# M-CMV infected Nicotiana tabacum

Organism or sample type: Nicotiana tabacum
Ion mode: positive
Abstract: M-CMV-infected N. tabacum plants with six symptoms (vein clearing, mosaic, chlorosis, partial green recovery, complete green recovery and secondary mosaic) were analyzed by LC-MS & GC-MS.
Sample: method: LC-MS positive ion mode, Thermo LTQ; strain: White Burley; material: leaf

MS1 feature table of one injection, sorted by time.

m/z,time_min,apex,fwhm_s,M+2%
179.0,0.02,3.8e4,2,-
177.9,0.02,3.3e4,2,-
281.9,0.02,2.9e4,2,-
265.0,0.02,2.3e4,2,-
379.1,0.02,1.3e4,2,-
264.1,0.02,1.0e4,2,-
282.9,0.03,1.8e4,2,-
303.5,0.21,1.1e4,10,-
251.0,0.51,2.1e4,1,-
780.3,0.51,1.1e4,3,-
348.1,0.52,2.9e4,2,-
349.7,0.52,2.0e4,6,-
267.0,0.52,1.9e4,6,-
192.0,0.52,1.7e4,1,-
402.8,0.52,1.6e4,5,-
905.8,0.52,1.4e4,4,-
558.0,0.52,1.1e4,3,-
546.6,0.52,9.6e3,1,-
278.3,0.53,4.5e4,2,-
364.5,0.53,4.1e4,6,-
346.5,0.53,3.9e4,5,-
203.1,0.53,3.2e4,5,-
362.5,0.53,3.0e4,3,-
363.5,0.53,2.9e4,6,-
262.0,0.53,2.8e4,2,-
689.0,0.53,2.6e4,4,-
602.1,0.53,2.2e4,4,-
582.3,0.53,2.2e4,4,-
446.1,0.53,2.2e4,5,-
254.9,0.53,2.2e4,5,-
447.3,0.53,1.7e4,2,-
746.7,0.53,1.6e4,3,-
665.3,0.53,1.6e4,1,-
493.5,0.53,1.6e4,3,-
483.0,0.53,1.6e4,4,-
533.9,0.53,1.4e4,6,-
392.7,0.53,1.3e4,5,-
260.0,0.53,1.1e4,5,-
694.9,0.53,1.0e4,2,-
607.1,0.53,8.9e3,2,-
